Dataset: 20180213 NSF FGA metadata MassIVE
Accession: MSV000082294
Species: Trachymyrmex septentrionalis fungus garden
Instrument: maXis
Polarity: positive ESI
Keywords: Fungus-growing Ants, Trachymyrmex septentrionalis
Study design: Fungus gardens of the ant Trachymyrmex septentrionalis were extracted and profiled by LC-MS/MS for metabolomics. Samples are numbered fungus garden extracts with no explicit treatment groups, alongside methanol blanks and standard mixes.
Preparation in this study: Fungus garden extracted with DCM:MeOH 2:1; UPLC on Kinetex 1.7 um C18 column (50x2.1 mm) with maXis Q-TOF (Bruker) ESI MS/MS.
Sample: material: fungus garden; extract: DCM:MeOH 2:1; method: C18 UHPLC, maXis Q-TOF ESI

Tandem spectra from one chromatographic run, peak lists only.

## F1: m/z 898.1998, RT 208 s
218.116 <7>, 277.179 <100>, 278.135 <12>, 278.176 <12>, 279.178 <5>, 644.009 <16>, 645.014 <4>

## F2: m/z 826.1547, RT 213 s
179.117 <15>, 183.062 <11>, 205.131 <100>, 281.835 <11>, 353.117 <11>, 450.161 <9>, 515.294 <12>, 622.023 <15>
634.976 <9>, 722.347 <13>

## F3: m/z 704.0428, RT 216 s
257.974 <11>, 392.042 <13>, 482.801 <13>, 602.010 <15>, 603.017 <13>, 609.144 <10>, 619.953 <10>, 622.033 <12>
644.011 <100>, 644.995 <13>

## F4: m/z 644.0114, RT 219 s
206.920 <11>, 227.960 <12>, 289.000 <11>, 291.951 <12>, 501.973 <14>, 510.865 <11>, 582.030 <42>, 602.019 <77>
603.028 <14>, 644.016 <100>

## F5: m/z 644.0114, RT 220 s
129.991 <16>, 191.955 <15>, 383.086 <20>, 436.071 <17>, 508.994 <15>, 540.946 <23>, 544.279 <22>, 568.102 <17>
602.028 <100>, 619.962 <16>

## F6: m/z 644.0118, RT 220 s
431.120 <10>, 481.940 <17>, 499.149 <16>, 528.825 <11>, 602.025 <100>, 602.080 <9>, 603.053 <11>, 620.986 <10>
637.967 <12>, 644.015 <92>

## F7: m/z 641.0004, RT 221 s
158.021 <18>, 199.096 <16>, 300.986 <13>, 350.835 <13>, 418.706 <13>, 532.976 <12>, 602.025 <100>, 603.020 <19>
603.045 <20>, 641.000 <26>

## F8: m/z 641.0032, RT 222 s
230.965 <12>, 322.979 <15>, 432.844 <12>, 453.869 <14>, 457.943 <10>, 482.798 <11>, 582.016 <28>, 602.022 <100>
603.021 <32>, 641.001 <35>

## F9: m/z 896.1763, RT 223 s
275.165 <100>, 276.174 <17>, 277.178 <81>, 500.108 <15>, 514.545 <12>, 644.007 <84>, 644.074 <18>, 644.995 <20>
652.815 <14>, 687.145 <12>

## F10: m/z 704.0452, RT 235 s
295.118 <11>, 452.789 <10>, 487.114 <10>, 582.030 <11>, 602.008 <11>, 639.958 <11>, 644.004 <100>, 645.014 <14>
655.883 <9>, 656.374 <11>

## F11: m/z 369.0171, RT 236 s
119.023 <30>, 158.121 <49>, 170.078 <32>, 227.070 <37>, 258.974 <73>, 263.098 <41>, 289.010 <100>, 291.695 <22>
292.020 <55>, 355.951 <22>

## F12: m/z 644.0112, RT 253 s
152.057 <22>, 170.856 <19>, 459.991 <22>, 518.008 <20>, 519.009 <21>, 582.024 <23>, 601.983 <23>, 602.034 <75>
639.953 <28>, 644.012 <100>

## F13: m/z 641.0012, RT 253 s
133.082 <15>, 168.106 <19>, 178.897 <17>, 302.842 <14>, 304.133 <18>, 494.979 <14>, 589.384 <14>, 602.025 <100>
603.036 <27>, 641.009 <17>

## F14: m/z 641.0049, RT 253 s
102.067 <14>, 177.110 <12>, 197.082 <15>, 490.963 <12>, 539.055 <14>, 542.013 <12>, 582.014 <25>, 582.044 <14>
602.025 <100>, 604.012 <13>

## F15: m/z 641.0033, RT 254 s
376.886 <6>, 475.998 <6>, 482.816 <6>, 519.941 <8>, 540.006 <9>, 544.016 <6>, 602.022 <100>, 603.026 <14>
637.963 <7>, 641.000 <33>

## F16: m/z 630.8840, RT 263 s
124.080 <17>, 133.088 <15>, 175.090 <27>, 177.109 <100>, 262.124 <16>, 265.159 <15>, 273.241 <14>, 441.232 <19>
468.738 <17>, 507.292 <15>

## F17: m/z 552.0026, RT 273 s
117.083 <25>, 124.080 <54>, 133.087 <100>, 146.094 <21>, 151.056 <25>, 166.088 <21>, 177.113 <85>, 221.136 <28>
265.178 <25>, 277.139 <27>

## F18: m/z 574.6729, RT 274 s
102.075 <20>, 133.085 <79>, 139.050 <17>, 146.094 <24>, 149.074 <18>, 177.112 <100>, 178.110 <15>, 221.138 <15>
241.114 <16>, 572.045 <17>

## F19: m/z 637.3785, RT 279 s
102.069 <17>, 115.070 <19>, 133.085 <100>, 177.109 <18>, 190.121 <14>, 221.137 <22>, 254.157 <12>, 265.163 <19>
602.021 <41>, 605.367 <12>

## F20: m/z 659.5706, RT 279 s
102.069 <38>, 107.073 <25>, 117.098 <22>, 133.088 <100>, 134.093 <23>, 146.097 <44>, 175.096 <32>, 177.112 <45>
223.124 <27>, 602.028 <70>

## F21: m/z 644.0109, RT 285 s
169.913 <15>, 326.877 <18>, 335.004 <16>, 450.503 <17>, 455.979 <16>, 582.013 <25>, 602.022 <98>, 602.115 <15>
603.039 <18>, 644.011 <100>

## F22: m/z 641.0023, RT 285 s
328.993 <9>, 362.024 <8>, 377.996 <10>, 459.143 <8>, 490.120 <8>, 561.996 <8>, 583.001 <10>, 602.026 <100>
603.020 <28>, 603.078 <11>

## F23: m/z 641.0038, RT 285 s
111.081 <10>, 125.057 <9>, 144.070 <10>, 233.120 <10>, 455.942 <11>, 582.006 <9>, 583.066 <9>, 602.022 <100>
603.022 <31>, 641.003 <26>

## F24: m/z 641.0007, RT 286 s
190.048 <9>, 213.913 <9>, 263.988 <7>, 286.912 <15>, 434.929 <7>, 559.249 <8>, 582.001 <7>, 602.025 <100>
603.035 <9>, 641.000 <27>

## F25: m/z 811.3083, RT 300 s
132.884 <14>, 348.977 <9>, 394.787 <12>, 409.160 <12>, 425.137 <100>, 426.142 <23>, 427.093 <11>, 427.144 <11>
622.027 <11>, 644.010 <11>

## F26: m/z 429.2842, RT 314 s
129.073 <18>, 155.998 <17>, 170.858 <12>, 213.014 <11>, 226.155 <11>, 228.187 <16>, 230.073 <13>, 257.070 <14>
334.951 <13>, 429.284 <100>

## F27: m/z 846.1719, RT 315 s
185.043 <5>, 225.144 <31>, 226.158 <6>, 335.026 <6>, 342.195 <5>, 482.967 <6>, 573.496 <5>, 622.161 <9>
644.010 <100>, 645.015 <23>

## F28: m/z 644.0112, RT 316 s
171.115 <16>, 289.956 <19>, 297.138 <26>, 313.049 <16>, 324.138 <16>, 474.968 <20>, 483.020 <26>, 562.066 <18>
602.015 <64>, 644.003 <100>

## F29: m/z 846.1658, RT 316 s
142.935 <5>, 188.917 <5>, 225.147 <21>, 368.995 <5>, 478.737 <5>, 643.932 <6>, 644.015 <100>, 645.020 <16>
645.140 <5>, 791.903 <5>

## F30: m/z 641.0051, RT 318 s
136.057 <17>, 211.024 <15>, 329.991 <15>, 475.967 <19>, 540.013 <19>, 541.034 <17>, 545.976 <24>, 582.029 <37>
602.025 <100>, 603.030 <33>

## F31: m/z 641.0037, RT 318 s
279.174 <11>, 362.228 <20>, 371.892 <14>, 399.164 <16>, 431.138 <14>, 478.968 <18>, 517.204 <13>, 561.036 <12>
602.026 <100>, 603.032 <22>

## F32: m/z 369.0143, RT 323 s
118.984 <100>, 202.101 <75>, 204.974 <91>, 267.097 <83>, 270.138 <62>, 270.960 <68>, 275.161 <73>, 285.957 <58>
331.215 <60>, 351.275 <56>

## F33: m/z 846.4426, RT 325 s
119.085 <60>, 120.085 <8>, 129.056 <6>, 135.082 <42>, 147.068 <6>, 281.138 <23>, 397.199 <4>, 415.212 <49>
416.216 <12>, 437.196 <100>

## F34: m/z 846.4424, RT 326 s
119.084 <39>, 133.064 <6>, 135.078 <6>, 136.087 <6>, 157.097 <7>, 280.964 <6>, 318.991 <6>, 415.215 <21>
437.191 <100>, 622.011 <7>

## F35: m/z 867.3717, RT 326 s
128.992 <9>, 288.918 <11>, 453.169 <100>, 454.176 <24>, 675.056 <7>, 695.936 <8>, 718.974 <8>, 729.631 <10>
755.231 <9>, 785.982 <10>

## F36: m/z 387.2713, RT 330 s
119.048 <8>, 153.024 <12>, 154.934 <11>, 165.080 <13>, 172.942 <10>, 280.932 <8>, 288.874 <10>, 323.117 <8>
335.831 <13>, 387.273 <100>

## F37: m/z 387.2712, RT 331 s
201.008 <13>, 226.035 <11>, 242.916 <10>, 253.176 <8>, 267.173 <7>, 332.208 <9>, 339.247 <9>, 356.192 <7>
369.068 <8>, 387.275 <100>

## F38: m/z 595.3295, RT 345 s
167.119 <15>, 171.129 <21>, 228.166 <17>, 317.143 <77>, 334.225 <14>, 335.153 <100>, 345.215 <15>, 422.281 <18>
540.275 <16>, 565.682 <15>

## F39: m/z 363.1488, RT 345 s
245.117 <18>, 253.005 <17>, 281.070 <20>, 284.293 <16>, 289.687 <15>, 317.139 <57>, 318.141 <23>, 335.152 <100>
339.234 <21>, 353.165 <40>

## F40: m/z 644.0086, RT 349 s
289.958 <13>, 300.808 <13>, 309.984 <11>, 353.927 <10>, 477.993 <10>, 537.170 <11>, 538.006 <11>, 547.137 <9>
602.026 <39>, 644.011 <100>

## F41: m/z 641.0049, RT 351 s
140.898 <26>, 158.994 <28>, 224.940 <28>, 246.925 <27>, 314.142 <40>, 384.786 <37>, 602.023 <100>, 638.959 <29>
639.288 <37>, 641.012 <31>

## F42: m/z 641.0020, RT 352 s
339.220 <14>, 353.946 <12>, 362.853 <17>, 371.161 <13>, 377.196 <13>, 434.406 <12>, 439.184 <14>, 482.842 <12>
602.023 <100>, 603.023 <19>

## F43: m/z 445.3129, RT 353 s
125.097 <6>, 198.040 <6>, 199.029 <5>, 226.138 <6>, 236.926 <5>, 290.014 <7>, 307.217 <5>, 349.100 <6>
355.224 <5>, 445.312 <100>

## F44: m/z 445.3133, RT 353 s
135.117 <6>, 145.088 <5>, 152.888 <5>, 194.949 <4>, 239.156 <5>, 240.909 <7>, 252.130 <4>, 316.119 <7>
368.051 <6>, 445.311 <100>

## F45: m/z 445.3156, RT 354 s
135.082 <8>, 158.983 <7>, 185.082 <8>, 276.293 <10>, 277.057 <8>, 298.939 <8>, 327.223 <9>, 393.178 <6>
403.046 <6>, 445.315 <100>

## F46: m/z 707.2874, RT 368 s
224.121 <15>, 228.095 <16>, 277.158 <17>, 363.227 <12>, 365.134 <100>, 602.022 <20>, 644.023 <16>, 665.444 <13>
666.973 <19>, 705.306 <18>

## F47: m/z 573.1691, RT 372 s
149.054 <15>, 283.891 <15>, 324.166 <18>, 331.183 <14>, 381.095 <15>, 413.085 <17>, 420.789 <15>, 436.879 <28>
466.224 <16>, 573.168 <100>

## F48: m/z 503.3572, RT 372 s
116.923 <6>, 151.149 <6>, 166.945 <6>, 171.065 <7>, 220.931 <6>, 242.936 <5>, 356.118 <4>, 365.150 <5>
452.997 <6>, 503.361 <100>

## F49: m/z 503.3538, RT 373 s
111.119 <11>, 195.096 <9>, 227.744 <8>, 262.065 <8>, 272.958 <10>, 324.128 <11>, 356.981 <8>, 359.116 <8>
395.396 <13>, 503.351 <100>

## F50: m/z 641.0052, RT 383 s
111.079 <35>, 161.141 <42>, 178.905 <28>, 310.979 <23>, 464.175 <23>, 540.002 <25>, 551.407 <34>, 602.033 <100>
603.025 <29>, 623.016 <27>

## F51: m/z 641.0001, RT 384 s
155.085 <32>, 277.089 <34>, 335.137 <46>, 368.177 <29>, 376.030 <26>, 478.000 <29>, 490.721 <35>, 497.279 <29>
602.015 <100>, 631.018 <30>

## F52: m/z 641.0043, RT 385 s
255.241 <31>, 440.345 <37>, 486.039 <31>, 517.406 <38>, 549.234 <36>, 578.948 <31>, 602.009 <100>, 622.014 <41>
638.383 <35>, 640.999 <39>

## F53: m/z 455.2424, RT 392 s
204.999 <12>, 211.063 <12>, 217.015 <11>, 226.036 <10>, 237.174 <12>, 323.194 <10>, 337.832 <11>, 393.194 <12>
415.199 <13>, 455.241 <100>

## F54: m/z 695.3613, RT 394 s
313.069 <2>, 346.256 <3>, 379.724 <2>, 410.089 <2>, 471.332 <2>, 540.086 <2>, 545.177 <2>, 554.441 <2>
596.192 <2>, 695.366 <100>

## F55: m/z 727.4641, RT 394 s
253.136 <20>, 303.126 <13>, 309.164 <13>, 326.679 <19>, 337.996 <18>, 453.131 <12>, 540.905 <13>, 622.013 <12>
724.335 <13>, 727.465 <100>

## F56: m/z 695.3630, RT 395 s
176.993 <9>, 248.796 <7>, 310.137 <9>, 323.037 <6>, 382.208 <7>, 403.037 <6>, 487.024 <7>, 589.353 <7>
663.769 <7>, 695.361 <100>

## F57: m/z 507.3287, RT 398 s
155.064 <5>, 229.102 <7>, 230.116 <6>, 315.049 <5>, 333.132 <5>, 355.156 <6>, 406.259 <5>, 448.173 <6>
505.360 <6>, 507.332 <100>

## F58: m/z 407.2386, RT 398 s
131.083 <11>, 195.099 <14>, 200.982 <15>, 206.932 <13>, 235.093 <12>, 264.182 <12>, 295.128 <12>, 323.232 <17>
347.222 <39>, 407.233 <100>

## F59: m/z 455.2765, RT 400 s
157.109 <7>, 193.125 <5>, 199.092 <6>, 213.158 <5>, 215.101 <5>, 218.150 <7>, 306.679 <7>, 323.990 <7>
375.173 <6>, 455.275 <100>

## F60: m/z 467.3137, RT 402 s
97.100 <8>, 185.130 <6>, 213.038 <6>, 214.111 <7>, 287.143 <6>, 340.161 <6>, 347.232 <9>, 390.261 <6>
404.496 <6>, 467.313 <100>
